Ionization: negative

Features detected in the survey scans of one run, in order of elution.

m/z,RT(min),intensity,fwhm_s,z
588.563,0.10,2.2e1,5,-
240.859,0.12,3.0e1,14,-
446.663,0.14,2.3e1,14,-
217.819,0.14,1.5e1,9,-
444.666,0.15,2.8e1,5,-
445.663,0.15,1.5e1,10,-
433.657,0.15,1.2e1,8,-
523.651,0.17,2.7e1,7,-
296.786,0.17,2.1e1,6,-
542.589,0.17,1.6e1,9,-
377.696,0.17,1.5e1,8,-
418.776,0.19,2.2e1,9,-
357.709,0.19,1.7e1,12,-
278.786,0.19,1.2e1,5,-
446.678,0.20,2.6e1,10,-
596.556,0.20,1.6e1,9,-
401.705,0.22,1.7e1,8,-
148.899,0.22,1.7e1,9,-
189.884,0.22,1.3e1,15,-
166.885,0.24,1.2e1,10,-
186.885,0.24,1.1e1,9,-
390.815,0.26,3.4e1,11,-
202.893,0.26,1.7e1,14,-
751.515,0.26,1.5e1,8,-
745.475,0.26,1.2e1,8,-
591.561,0.27,2.2e1,8,-
270.860,0.27,2.1e1,12,-
222.825,0.27,1.9e1,13,-
391.807,0.27,1.6e1,7,-
309.771,0.29,3.1e1,10,-
529.680,0.29,3.0e1,12,-
274.792,0.29,2.3e1,10,-
594.565,0.29,2.2e1,7,-
496.711,0.29,1.6e1,13,-
506.616,0.31,2.7e1,6,-
306.866,0.31,1.4e1,23,-
299.780,0.32,3.2e1,18,-
447.666,0.32,2.6e1,6,-
394.824,0.32,2.2e1,11,-
314.773,0.32,1.8e1,4,-
